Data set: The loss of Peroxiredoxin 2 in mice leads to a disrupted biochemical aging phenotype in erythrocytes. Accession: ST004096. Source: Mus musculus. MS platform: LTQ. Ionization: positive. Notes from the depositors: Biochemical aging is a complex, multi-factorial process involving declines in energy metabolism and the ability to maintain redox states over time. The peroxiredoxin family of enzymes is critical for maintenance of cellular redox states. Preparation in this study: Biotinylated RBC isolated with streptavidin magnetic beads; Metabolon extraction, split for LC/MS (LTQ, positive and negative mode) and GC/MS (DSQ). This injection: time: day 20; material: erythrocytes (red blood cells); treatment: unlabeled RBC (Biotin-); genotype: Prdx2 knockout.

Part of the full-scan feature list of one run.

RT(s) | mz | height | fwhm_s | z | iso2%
300 | 521.4 | 9.5e3 | 3 | - | -
300 | 738.4 | 8.2e3 | 3 | - | -
300 | 669.1 | 7.9e3 | 3 | - | -
300 | 329.2 | 4.6e4 | 8 | - | -
300 | 320.1 | 2.8e4 | 6 | - | -
300 | 242.2 | 2.6e4 | 6 | - | -
300 | 676.4 | 1.4e4 | 5 | - | -
300 | 506.4 | 1.4e4 | 4 | - | -
300 | 638.2 | 1.2e4 | 5 | - | -
300 | 580.0 | 8.4e3 | 4 | 1 | -
301 | 517.3 | 2.2e4 | 2 | - | -
301 | 550.2 | 1.1e4 | 6 | 1 | -
301 | 156.2 | 1.1e4 | 8 | - | -
301 | 692.3 | 1.1e4 | 6 | - | -
301 | 628.3 | 1.0e4 | 3 | - | -
301 | 467.6 | 1.0e4 | 5 | - | -
301 | 457.3 | 9.9e3 | 8 | - | -
301 | 437.2 | 5.3e4 | 2 | 1 | -
301 | 606.4 | 3.0e4 | 7 | - | -
301 | 342.1 | 2.5e4 | 5 | - | -
301 | 431.3 | 2.4e4 | 11 | - | -
301 | 569.5 | 1.2e4 | 3 | - | -
301 | 482.2 | 1.1e4 | 5 | - | -
301 | 623.1 | 9.7e3 | 5 | - | -
301 | 471.4 | 9.3e3 | 3 | - | -
301 | 509.4 | 7.6e3 | 2 | - | -
302 | 672.2 | 1.2e4 | 4 | - | -
302 | 491.5 | 1.1e4 | 4 | - | -
302 | 430.2 | 9.3e3 | 12 | - | -
302 | 667.4 | 9.1e3 | 3 | - | -
302 | 617.6 | 9.0e3 | 6 | - | -
302 | 602.4 | 8.9e3 | 5 | - | -
302 | 658.2 | 8.1e3 | 2 | - | -
302 | 316.2 | 5.2e4 | 5 | - | -
302 | 526.3 | 2.0e4 | 2 | - | -
302 | 691.7 | 1.3e4 | 3 | - | -
302 | 462.4 | 1.1e4 | 4 | - | -
302 | 530.3 | 1.0e4 | 2 | - | -
302 | 671.3 | 7.0e3 | 6 | - | -
303 | 570.5 | 5.2e4 | 3 | - | -
303 | 528.3 | 3.0e4 | 2 | - | -
303 | 715.0 | 2.6e4 | 3 | - | -
303 | 295.2 | 2.3e4 | 16 | - | -
303 | 366.2 | 2.0e4 | 4 | - | -
303 | 337.3 | 1.8e4 | 6 | - | -
303 | 714.2 | 1.8e4 | 4 | - | -
303 | 388.4 | 1.5e4 | 2 | - | -
303 | 531.5 | 1.5e4 | 2 | - | -
303 | 425.3 | 1.3e4 | 4 | - | -
303 | 552.4 | 1.1e4 | 5 | - | -
303 | 464.1 | 8.5e3 | 6 | - | -
303 | 808.1 | 8.2e3 | 10 | - | -
303 | 568.5 | 7.1e3 | 4 | - | -
303 | 326.3 | 4.6e4 | 2 | - | -
303 | 422.3 | 3.4e4 | 2 | - | -
303 | 690.2 | 3.1e4 | 2 | - | -
303 | 446.4 | 2.8e4 | 2 | - | -
303 | 371.3 | 1.8e4 | 14 | - | -
303 | 693.5 | 1.7e4 | 4 | - | -
303 | 646.3 | 1.4e4 | 4 | 1 | -
303 | 813.3 | 8.2e3 | 3 | - | -
303 | 600.3 | 5.3e4 | 2 | 1 | -
303 | 605.5 | 5.3e4 | 3 | - | -
303 | 556.2 | 5.0e4 | 2 | 1 | -
303 | 561.4 | 3.9e4 | 3 | 1 | -
303 | 644.3 | 3.5e4 | 2 | 1 | -
303 | 649.4 | 3.0e4 | 2 | 1 | -
303 | 688.2 | 2.7e4 | 4 | - | -
303 | 717.9 | 2.4e4 | 4 | 1 | -
303 | 637.8 | 1.6e4 | 5 | - | -
303 | 514.3 | 1.4e4 | 10 | - | -
303 | 659.3 | 1.1e4 | 2 | - | -
303 | 660.5 | 1.0e4 | 4 | - | -
304 | 214.2 | 5.5e4 | 2 | - | -
304 | 384.2 | 4.4e4 | 2 | - | -
304 | 687.2 | 3.5e4 | 2 | - | -
304 | 281.2 | 2.5e4 | 8 | - | -
304 | 308.2 | 1.9e4 | 13 | - | -
304 | 611.3 | 1.3e4 | 2 | - | -
304 | 631.5 | 1.2e4 | 4 | - | -
304 | 616.2 | 1.1e4 | 2 | - | -
304 | 732.3 | 1.1e4 | 2 | - | -
304 | 655.1 | 1.0e4 | 6 | - | -
304 | 599.4 | 9.7e3 | 6 | - | -
304 | 681.3 | 9.4e3 | 3 | - | -
304 | 626.7 | 8.8e3 | 3 | - | -
304 | 263.3 | 6.5e4 | 2 | - | -
304 | 285.3 | 5.1e4 | 4 | - | -
304 | 211.1 | 4.0e4 | 2 | - | -
304 | 411.9 | 3.4e4 | 12 | - | -
304 | 257.2 | 3.4e4 | 15 | - | -
304 | 686.2 | 2.9e4 | 3 | - | -
304 | 547.3 | 2.5e4 | 9 | - | -
304 | 720.2 | 1.8e4 | 3 | - | -
304 | 349.1 | 1.4e4 | 6 | - | -
304 | 726.4 | 1.3e4 | 5 | - | -
304 | 480.1 | 1.2e4 | 5 | - | -
305 | 412.3 | 4.0e4 | 6 | - | -
305 | 259.2 | 3.2e4 | 4 | - | -
305 | 219.2 | 3.1e4 | 4 | - | -
305 | 337.1 | 3.0e4 | 10 | - | -
305 | 470.3 | 3.0e4 | 7 | - | -
305 | 357.2 | 2.5e4 | 2 | - | -
305 | 708.2 | 2.3e4 | 1 | - | -
305 | 477.3 | 2.1e4 | 7 | - | -
305 | 591.5 | 1.3e4 | 4 | - | -
305 | 481.2 | 1.2e4 | 7 | - | -
305 | 710.2 | 8.5e3 | 4 | - | -
305 | 651.5 | 7.6e3 | 3 | - | -
305 | 553.3 | 7.0e3 | 2 | - | -
305 | 598.5 | 6.9e3 | 3 | - | -
305 | 255.1 | 4.9e4 | 5 | - | -
305 | 299.2 | 4.7e4 | 7 | - | -
305 | 695.8 | 1.7e4 | 2 | - | -
305 | 838.0 | 1.5e4 | 3 | - | -
305 | 756.5 | 1.2e4 | 4 | - | -
305 | 469.2 | 9.9e3 | 6 | - | -
305 | 639.9 | 9.7e3 | 3 | - | -
305 | 741.3 | 9.1e3 | 3 | - | -
305 | 639.0 | 7.8e3 | 4 | - | -
305 | 580.4 | 7.6e3 | 4 | - | -
305 | 360.4 | 6.1e4 | 2 | - | -
305 | 454.1 | 4.8e4 | 5 | 1 | -
305 | 378.2 | 3.3e4 | 3 | - | -
305 | 453.4 | 3.1e4 | 7 | - | -
305 | 743.7 | 1.1e4 | 2 | - | -
305 | 670.3 | 8.2e3 | 6 | - | -
305 | 126.2 | 7.4e3 | 15 | - | -
306 | 851.9 | 5.9e4 | 2 | 1 | -
306 | 436.2 | 4.2e4 | 8 | - | -
306 | 845.2 | 3.7e4 | 1 | - | -
306 | 830.7 | 3.4e4 | 3 | - | -
306 | 856.0 | 3.1e4 | 1 | 1 | -
306 | 614.3 | 2.5e4 | 5 | - | -
306 | 533.3 | 2.2e4 | 2 | - | -
306 | 380.3 | 1.9e4 | 6 | - | -
306 | 785.6 | 1.9e4 | 3 | - | -
306 | 587.2 | 1.7e4 | 2 | - | -
306 | 502.3 | 1.6e4 | 6 | - | -
306 | 513.5 | 1.6e4 | 4 | - | -
306 | 754.6 | 1.4e4 | 3 | - | -
306 | 677.7 | 1.1e4 | 4 | - | -
306 | 792.8 | 9.2e3 | 3 | - | -
306 | 854.2 | 5.5e4 | 2 | - | -
306 | 558.3 | 4.0e4 | 3 | - | -
306 | 563.5 | 3.7e4 | 4 | - | -
306 | 353.5 | 3.6e4 | 9 | - | -
306 | 835.7 | 2.2e4 | 3 | - | -
306 | 222.2 | 1.9e4 | 14 | - | -
306 | 737.5 | 1.3e4 | 5 | - | -
306 | 473.3 | 1.2e4 | 5 | - | -
306 | 734.8 | 1.1e4 | 2 | - | -
306 | 633.1 | 8.9e3 | 4 | - | -
307 | 450.2 | 4.9e4 | 3 | - | -
307 | 309.3 | 3.4e4 | 5 | - | -
307 | 235.1 | 3.1e4 | 14 | - | -
307 | 799.3 | 2.4e4 | 4 | - | -
307 | 570.3 | 2.3e4 | 2 | - | -
307 | 816.7 | 1.4e4 | 4 | - | -
307 | 620.3 | 1.4e4 | 2 | - | -
307 | 723.5 | 1.3e4 | 4 | - | -
307 | 590.3 | 1.1e4 | 2 | - | -
307 | 460.1 | 5.3e4 | 4 | - | -
307 | 458.2 | 3.8e4 | 2 | - | -
307 | 103.2 | 3.6e4 | 19 | - | -
307 | 445.3 | 3.5e4 | 6 | - | -
307 | 859.1 | 3.1e4 | 7 | 1 | -
307 | 616.6 | 1.4e4 | 3 | - | -
307 | 499.4 | 1.3e4 | 3 | - | -
307 | 709.5 | 1.2e4 | 2 | - | -
307 | 731.4 | 8.9e3 | 5 | - | -
307 | 358.4 | 6.5e4 | 2 | - | -
307 | 824.5 | 5.2e4 | 4 | - | -
307 | 459.1 | 4.9e4 | 2 | - | -
307 | 310.1 | 4.7e4 | 2 | - | -
307 | 415.2 | 4.2e4 | 4 | - | -
307 | 858.7 | 3.6e4 | 2 | - | -
307 | 552.3 | 3.4e4 | 2 | 1 | -
307 | 273.2 | 3.4e4 | 13 | - | -
307 | 461.2 | 2.7e4 | 3 | - | -
307 | 449.4 | 2.2e4 | 2 | - | -
307 | 734.3 | 2.1e4 | 4 | 1 | -
307 | 520.2 | 1.8e4 | 4 | - | -
307 | 736.6 | 1.7e4 | 5 | - | -
307 | 825.9 | 1.4e4 | 3 | - | -
307 | 554.1 | 1.3e4 | 6 | - | -
307 | 725.1 | 1.3e4 | 4 | - | -
307 | 529.3 | 1.3e4 | 7 | - | -
308 | 414.4 | 5.9e4 | 2 | - | -
308 | 452.4 | 5.1e4 | 2 | - | -
308 | 430.5 | 4.4e4 | 4 | - | -
308 | 312.2 | 2.8e4 | 4 | - | -
308 | 342.2 | 2.5e4 | 5 | - | -
308 | 663.6 | 2.5e4 | 4 | 1 | -
308 | 659.2 | 2.2e4 | 3 | - | -
308 | 831.6 | 2.0e4 | 4 | - | -
308 | 707.5 | 1.6e4 | 4 | - | -
308 | 444.3 | 1.6e4 | 4 | - | -
308 | 365.4 | 1.5e4 | 2 | - | -
308 | 648.4 | 1.0e4 | 5 | - | -
308 | 807.5 | 9.4e3 | 5 | - | -
308 | 573.4 | 8.2e3 | 7 | - | -
308 | 512.0 | 5.8e4 | 4 | 1 | -
308 | 388.3 | 5.3e4 | 2 | - | -
308 | 430.3 | 5.2e4 | 4 | - | -
308 | 304.1 | 3.9e4 | 3 | - | -
308 | 534.2 | 3.3e4 | 3 | - | -
308 | 619.4 | 3.3e4 | 4 | 1 | -
308 | 331.0 | 3.1e4 | 4 | - | -
308 | 374.1 | 2.8e4 | 2 | - | -
308 | 658.2 | 2.8e4 | 3 | - | -
308 | 296.2 | 2.4e4 | 4 | - | -
308 | 835.2 | 2.3e4 | 7 | - | -
308 | 646.6 | 1.9e4 | 4 | - | -
308 | 708.6 | 1.6e4 | 2 | - | -
308 | 532.2 | 1.2e4 | 7 | - | -
308 | 615.3 | 1.2e4 | 4 | - | -
309 | 258.0 | 5.5e4 | 2 | - | -
309 | 533.2 | 4.6e4 | 2 | - | -
309 | 660.8 | 4.6e4 | 2 | - | -
309 | 307.1 | 4.6e4 | 2 | - | -
309 | 272.1 | 4.2e4 | 5 | - | -
309 | 271.2 | 3.9e4 | 19 | - | -
309 | 316.1 | 3.3e4 | 2 | - | -
309 | 369.3 | 2.9e4 | 9 | - | -
309 | 221.2 | 2.6e4 | 10 | - | -
309 | 656.7 | 2.6e4 | 4 | - | -
309 | 504.3 | 2.5e4 | 7 | - | -
309 | 680.7 | 2.4e4 | 3 | - | -
309 | 774.8 | 2.2e4 | 5 | - | -
309 | 464.3 | 2.2e4 | 4 | - | -
309 | 551.0 | 2.1e4 | 2 | - | -
309 | 539.2 | 2.1e4 | 2 | - | -
309 | 610.3 | 1.9e4 | 4 | - | -
309 | 466.3 | 1.5e4 | 5 | - | -
309 | 769.5 | 1.5e4 | 3 | - | -
309 | 773.5 | 1.5e4 | 3 | - | -
309 | 578.5 | 1.3e4 | 4 | - | -
309 | 508.3 | 1.2e4 | 6 | - | -
309 | 666.9 | 1.1e4 | 2 | - | -
309 | 760.6 | 9.9e3 | 2 | - | -
309 | 494.1 | 9.7e3 | 3 | - | -
309 | 409.4 | 5.2e4 | 2 | - | -
309 | 305.2 | 4.2e4 | 4 | - | -
309 | 477.7 | 3.9e4 | 5 | - | -
309 | 750.4 | 3.1e4 | 3 | - | -
309 | 778.3 | 2.7e4 | 2 | - | -
309 | 365.0 | 2.6e4 | 2 | - | -
309 | 582.3 | 1.6e4 | 4 | - | -
309 | 577.4 | 1.5e4 | 2 | - | -
309 | 609.7 | 1.4e4 | 4 | - | -
309 | 710.8 | 1.3e4 | 3 | - | -
309 | 115.2 | 1.2e4 | 5 | - | -
309 | 687.1 | 1.0e4 | 2 | - | -
309 | 782.8 | 1.0e4 | 5 | - | -
309 | 720.0 | 9.2e3 | 3 | - | -
309 | 328.2 | 5.3e4 | 2 | - | -
309 | 364.2 | 5.1e4 | 3 | - | -
309 | 702.2 | 5.0e4 | 1 | - | -
309 | 333.2 | 3.4e4 | 4 | - | -
309 | 694.6 | 2.4e4 | 2 | - | -
309 | 535.2 | 1.9e4 | 4 | - | -
309 | 495.9 | 1.8e4 | 2 | - | -
309 | 481.8 | 1.8e4 | 2 | - | -
309 | 592.5 | 1.7e4 | 2 | - | -
309 | 730.3 | 7.6e3 | 4 | - | -
310 | 292.1 | 6.7e4 | 2 | - | -
310 | 319.4 | 6.7e4 | 2 | - | -
310 | 537.2 | 6.2e4 | 2 | 1 | -
310 | 243.3 | 5.4e4 | 2 | - | -
310 | 700.5 | 5.2e4 | 3 | 1 | -
310 | 329.3 | 5.0e4 | 5 | - | -
310 | 478.9 | 4.6e4 | 2 | 1 | -
310 | 275.1 | 4.3e4 | 4 | - | -
310 | 834.6 | 4.0e4 | 2 | - | -
310 | 331.2 | 3.5e4 | 6 | - | -
310 | 857.4 | 1.8e4 | 8 | - | -
310 | 717.5 | 1.8e4 | 3 | - | -
310 | 669.9 | 1.2e4 | 3 | - | -
310 | 878.3 | 7.3e3 | 4 | - | -
310 | 784.5 | 6.4e4 | 3 | - | -
310 | 244.2 | 6.3e4 | 7 | - | -
310 | 700.9 | 5.8e4 | 3 | 1 | -
310 | 621.5 | 3.9e4 | 3 | - | -
310 | 318.3 | 3.5e4 | 2 | - | -
310 | 540.4 | 3.2e4 | 3 | - | -
310 | 616.3 | 3.2e4 | 1 | 1 | -
310 | 289.2 | 3.0e4 | 6 | - | -
310 | 406.2 | 2.8e4 | 5 | - | -
310 | 772.3 | 2.2e4 | 4 | - | -
310 | 718.4 | 2.1e4 | 5 | - | -
310 | 724.4 | 1.6e4 | 5 | - | -
310 | 625.4 | 1.6e4 | 5 | - | -
310 | 600.8 | 1.2e4 | 3 | - | -
310 | 453.0 | 1.2e4 | 2 | - | -
310 | 351.2 | 6.9e4 | 3 | - | -
310 | 350.2 | 6.4e4 | 2 | - | -
310 | 317.2 | 6.3e4 | 4 | - | -
310 | 837.4 | 2.9e4 | 3 | - | -
310 | 743.8 | 2.3e4 | 2 | - | -
310 | 786.5 | 1.8e4 | 2 | 1 | -
310 | 816.5 | 1.8e4 | 7 | - | -
310 | 492.4 | 1.5e4 | 5 | - | -
310 | 721.4 | 1.0e4 | 3 | - | -
311 | 398.2 | 6.2e4 | 3 | - | -
311 | 175.0 | 4.9e4 | 2 | - | -
311 | 473.4 | 4.8e4 | 3 | - | -
311 | 349.3 | 2.3e4 | 6 | - | -
311 | 562.2 | 2.2e4 | 2 | - | -
311 | 116.2 | 1.7e4 | 7 | - | -
311 | 755.4 | 4.3e4 | 1 | 1 | -
311 | 489.4 | 3.5e4 | 6 | - | -
311 | 516.2 | 1.9e4 | 4 | - | -
311 | 502.1 | 1.8e4 | 3 | - | -
311 | 699.2 | 1.0e4 | 3 | - | -
312 | 465.3 | 5.0e4 | 2 | - | -
312 | 343.3 | 4.7e4 | 6 | - | -
312 | 455.3 | 3.5e4 | 7 | - | -
312 | 802.5 | 3.1e4 | 4 | - | -
312 | 820.2 | 2.9e4 | 3 | - | -
312 | 490.3 | 2.6e4 | 6 | - | -
312 | 904.2 | 2.5e4 | 4 | - | -
312 | 677.4 | 2.3e4 | 2 | - | -
312 | 642.1 | 2.0e4 | 2 | - | -
312 | 658.1 | 1.9e4 | 4 | - | -
312 | 463.2 | 1.9e4 | 8 | - | -
312 | 667.1 | 3.6e4 | 2 | - | -
312 | 340.2 | 3.5e4 | 3 | - | -
312 | 757.6 | 3.3e4 | 2 | - | -
312 | 393.2 | 3.2e4 | 2 | - | -
312 | 486.3 | 3.1e4 | 2 | - | -
312 | 487.1 | 2.8e4 | 3 | - | -
312 | 574.1 | 2.6e4 | 3 | - | -
312 | 904.8 | 2.2e4 | 4 | - | -
312 | 604.1 | 1.8e4 | 4 | - | -
312 | 500.1 | 1.7e4 | 5 | - | -
312 | 786.1 | 1.4e4 | 3 | - | -
312 | 876.6 | 1.4e4 | 5 | - | -
312 | 113.2 | 1.2e4 | 19 | - | -
312 | 844.3 | 1.1e4 | 2 | - | -
312 | 134.2 | 8.6e3 | 4 | - | -
312 | 740.1 | 4.7e4 | 1 | 1 | -
312 | 743.2 | 3.2e4 | 2 | 1 | -
312 | 737.0 | 3.0e4 | 3 | - | -
312 | 458.2 | 2.9e4 | 2 | - | -
312 | 759.4 | 2.9e4 | 4 | - | -
312 | 606.3 | 2.7e4 | 2 | - | -
312 | 555.4 | 2.6e4 | 2 | - | -
312 | 456.3 | 2.4e4 | 2 | - | -
312 | 736.1 | 2.1e4 | 2 | - | -
312 | 653.1 | 1.7e4 | 5 | - | -
312 | 881.6 | 1.3e4 | 3 | - | -
312 | 868.5 | 1.3e4 | 3 | - | -
313 | 834.3 | 6.0e4 | 3 | - | -
313 | 319.4 | 5.4e4 | 2 | - | -
313 | 195.1 | 3.6e4 | 10 | - | -
313 | 373.4 | 3.4e4 | 2 | - | -
313 | 772.6 | 2.8e4 | 3 | - | -
313 | 530.0 | 2.4e4 | 5 | - | -
313 | 801.5 | 2.3e4 | 2 | - | -
313 | 296.1 | 1.7e4 | 2 | - | -
313 | 664.6 | 1.5e4 | 4 | - | -
313 | 522.4 | 1.5e4 | 3 | - | -
313 | 553.3 | 1.4e4 | 3 | - | -
313 | 491.4 | 1.2e4 | 2 | - | -
313 | 622.5 | 1.1e4 | 3 | - | -
313 | 259.1 | 6.3e4 | 2 | - | -
313 | 281.2 | 5.5e4 | 2 | - | -
313 | 235.2 | 4.8e4 | 3 | - | -
313 | 256.4 | 3.5e4 | 4 | - | -
313 | 800.1 | 3.0e4 | 2 | - | -
313 | 839.5 | 1.8e4 | 4 | - | -
314 | 790.4 | 5.6e4 | 2 | - | -
314 | 822.2 | 3.1e4 | 4 | - | -
314 | 637.3 | 2.4e4 | 3 | - | -
314 | 233.2 | 2.1e4 | 6 | - | -
314 | 678.3 | 1.5e4 | 2 | - | -
314 | 542.5 | 1.4e4 | 4 | - | -
314 | 610.4 | 1.0e4 | 4 | - | -
314 | 409.0 | 3.5e4 | 2 | - | -
314 | 172.2 | 3.3e4 | 6 | - | -
314 | 370.3 | 2.3e4 | 2 | - | -
314 | 189.1 | 1.9e4 | 2 | - | -
314 | 640.0 | 1.7e4 | 2 | - | -
314 | 543.5 | 1.7e4 | 2 | - | -
314 | 758.4 | 1.5e4 | 6 | - | -
314 | 471.1 | 1.1e4 | 3 | - | -
314 | 596.3 | 9.1e3 | 3 | - | -
314 | 293.0 | 6.7e4 | 2 | - | -
314 | 363.2 | 5.4e4 | 2 | - | -
314 | 242.3 | 4.8e4 | 3 | - | -
314 | 762.3 | 2.9e4 | 3 | - | -
314 | 568.2 | 2.8e4 | 4 | - | -
314 | 350.1 | 2.8e4 | 2 | - | -
314 | 263.2 | 2.8e4 | 3 | - | -
314 | 249.3 | 2.7e4 | 5 | - | -
314 | 518.2 | 2.3e4 | 6 | - | -
314 | 710.4 | 2.0e4 | 3 | - | -
314 | 840.5 | 1.4e4 | 2 | - | -
314 | 474.3 | 9.4e3 | 4 | - | -
